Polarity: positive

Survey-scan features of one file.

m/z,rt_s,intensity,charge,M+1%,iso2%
278.105,32,8.4e3,-,-,-
190.012,32,7.7e3,-,-,-
315.053,32,7.3e3,-,-,-
136.061,32,7.3e3,-,-,-
299.085,32,5.1e3,-,-,-
108.536,32,3.6e3,-,-,-
324.063,32,3.5e3,-,-,-
173.001,32,3.1e3,-,-,-
182.986,32,3.1e3,-,-,-
223.962,32,2.7e3,-,-,-
135.031,32,2.6e3,-,-,-
216.086,32,2.5e3,-,-,-
186.112,32,7.5e3,-,-,-
258.946,32,6.2e3,-,-,-
317.983,32,4.2e3,-,-,-
515.143,32,3.3e3,-,-,-
327.062,33,4.1e3,-,-,-
371.112,33,3.6e3,-,-,-
347.158,33,3.3e3,-,-,-
596.171,33,2.9e3,2,52,-
154.989,33,8.5e3,-,-,-
192.159,33,6.2e3,-,-,-
466.945,33,2.8e3,-,-,-
112.050,33,2.6e3,-,-,-
170.012,33,1.6e4,-,-,-
237.027,33,1.4e4,-,-,-
234.028,33,1.2e4,-,-,-
226.961,33,1.2e4,-,-,-
152.001,33,1.1e4,-,-,-
278.054,33,9.7e3,-,-,-
110.974,33,8.7e3,-,-,-
167.510,33,8.6e3,-,-,-
309.049,33,8.4e3,-,-,-
201.006,33,8.3e3,-,-,-
158.505,33,7.6e3,-,-,-
136.023,33,6.8e3,-,-,-
320.981,33,4.6e3,-,-,-
249.046,33,4.2e3,-,-,-
365.009,33,4.2e3,-,-,-
459.009,33,4.1e3,-,-,-
229.049,33,3.8e3,-,-,-
267.507,33,3.5e3,-,-,-
353.011,33,3.3e3,-,-,-
482.920,33,3.3e3,-,-,-
191.983,33,3.1e3,-,-,-
408.973,33,2.9e3,-,-,-
230.001,33,2.8e3,-,-,-
406.031,33,2.5e3,1,28,-
339.006,33,2.5e3,-,-,-
113.963,34,2.2e4,1,6,5
346.996,34,2.1e4,1,10,-
247.057,34,1.2e4,-,-,-
241.000,34,1.1e4,-,-,-
237.992,34,8.6e3,-,-,-
393.001,34,7.5e3,1,12,-
377.023,34,4.2e3,-,-,-
154.034,34,3.8e3,-,-,-
414.980,34,3.2e3,-,-,-
173.009,34,3.1e3,-,-,-
183.005,34,3.0e3,-,-,-
520.978,34,2.8e3,-,-,-
174.001,34,2.8e3,-,-,-
266.027,34,2.6e3,-,-,-
203.520,34,2.6e3,-,-,-
332.998,34,2.5e3,-,-,-
145.049,34,1.6e4,-,-,-
302.971,34,1.4e4,1,8,-
144.102,34,5.8e3,-,-,-
362.008,34,5.8e3,-,-,-
374.203,34,4.5e3,1,23,-
354.937,34,3.2e3,-,-,-
265.023,35,1.7e4,-,-,-
258.946,35,7.0e3,-,-,-
439.013,35,2.5e3,-,-,-
324.045,35,9.0e3,-,-,-
401.060,35,3.1e3,-,-,-
193.003,36,1.8e4,-,-,-
110.034,36,1.6e4,-,-,-
117.519,36,8.6e3,-,-,-
409.004,36,7.5e3,-,-,-
311.031,36,7.3e3,1,15,-
156.019,36,5.6e3,2,14,-
120.019,36,4.0e3,-,-,-
394.982,36,3.3e3,-,-,-
208.978,36,2.5e3,-,-,-
237.989,36,2.0e4,-,-,-
205.021,36,1.7e4,1,23,17
357.036,36,1.5e4,1,20,-
272.967,36,1.2e4,-,-,-
374.028,36,1.1e4,1,14,-
295.064,36,1.1e4,-,-,-
236.973,36,8.1e3,-,-,-
239.006,36,7.2e3,-,-,-
126.524,36,3.8e3,-,-,-
108.514,36,3.6e3,-,-,-
443.189,36,3.4e3,1,22,-
280.033,36,3.0e3,-,-,-
350.955,36,4.9e3,-,-,-
229.155,39,5.8e3,-,-,-
185.560,39,3.2e3,-,-,-
218.980,39,3.2e3,-,-,-
313.063,40,2.8e3,-,-,-
236.073,40,1.4e4,-,-,-
282.119,40,3.8e3,-,-,-
405.213,40,3.8e3,1,23,-
236.992,40,6.2e3,-,-,-
227.035,41,1.0e4,-,-,-
297.953,41,6.9e3,-,-,-
232.013,41,5.9e3,-,-,-
158.154,41,5.1e3,1,13,-
167.997,41,4.9e3,-,-,-
84.044,41,3.8e3,-,-,-
325.004,41,2.7e3,-,-,-
100.023,41,2.6e3,-,-,-
257.059,41,5.4e3,-,-,-
290.135,41,5.2e3,1,12,-
265.020,41,4.7e3,-,-,-
209.023,41,3.7e3,-,-,-
239.050,41,2.7e3,-,-,-
136.060,41,2.7e3,-,-,-
273.038,42,1.3e4,-,-,-
258.130,42,2.9e3,-,-,-
241.156,42,7.0e3,-,-,-
128.951,43,1.7e4,-,-,-
216.089,43,2.9e3,-,-,-
325.920,45,3.4e3,-,-,-
231.907,45,3.3e3,-,-,-
279.907,45,2.9e3,-,-,-
272.936,45,3.5e3,-,-,-
182.985,45,3.4e3,-,-,-
357.077,45,3.3e3,-,-,-
141.958,46,2.1e4,-,-,-
255.000,46,4.7e3,-,-,-
216.089,46,3.0e3,-,-,-
272.933,47,3.4e3,-,-,-
239.969,47,3.2e3,-,-,-
216.083,47,2.9e3,-,-,-
308.954,47,2.6e3,-,-,-
257.979,47,1.0e4,-,-,-
173.000,47,4.6e3,-,-,-
188.037,48,3.7e3,-,-,-
243.995,48,2.5e3,-,-,-
159.968,48,1.6e4,-,-,-
265.023,49,2.7e3,-,-,-
262.063,49,3.6e3,-,-,-
181.025,50,9.1e3,-,-,-
291.964,50,2.9e3,-,-,-
210.018,50,2.5e3,-,-,-
258.130,50,4.9e3,-,-,-
412.981,50,3.9e3,1,22,-
388.064,50,2.7e3,-,-,-
113.034,50,1.4e4,-,-,-
171.534,50,8.2e3,-,-,-
346.020,50,4.7e3,-,-,-
162.528,50,4.1e3,-,-,-
313.051,51,6.4e3,1,25,20
347.038,51,3.9e3,-,-,-
388.068,51,3.0e3,1,21,-
380.996,51,2.5e3,-,-,-
268.060,51,4.4e3,-,-,-
251.084,51,2.8e3,-,-,-
216.086,51,2.8e3,-,-,-
166.055,51,4.1e3,-,-,-
357.074,51,3.0e3,-,-,-
301.075,51,2.9e3,-,-,-
95.049,52,1.0e4,-,-,-
119.048,52,2.1e4,1,9,-
147.044,52,2.0e4,-,-,-
91.054,52,7.0e3,1,9,-
349.984,52,4.4e3,-,-,-
266.033,52,1.8e4,-,-,-
257.979,52,9.3e3,-,-,-
283.024,52,5.6e3,-,-,-
317.997,52,3.6e3,-,-,-
236.992,52,2.7e3,-,-,-
231.907,53,2.9e3,-,-,-
254.997,53,3.8e3,-,-,-
236.070,54,1.7e4,-,-,-
189.007,55,1.3e4,-,-,-
202.038,55,3.7e3,-,-,-
344.057,55,6.7e3,-,-,-
272.960,55,6.1e3,-,-,-
419.060,55,3.5e3,-,-,-
189.520,55,3.1e3,-,-,-
180.515,55,2.7e3,-,-,-
331.993,55,2.6e3,-,-,-
360.025,55,6.7e3,-,-,-
300.006,55,3.8e3,-,-,-
304.065,55,3.5e3,-,-,-
275.090,55,2.5e3,-,-,-
216.053,56,1.1e4,1,7,-
132.102,56,8.7e3,1,10,-
322.076,56,8.1e3,-,-,-
86.096,56,7.1e3,1,7,-
195.963,57,5.8e3,-,-,-
255.000,57,4.5e3,-,-,-
258.130,57,4.3e3,-,-,-
239.966,57,3.8e3,-,-,-
236.070,58,1.9e4,-,-,-
231.907,58,3.7e3,-,-,-
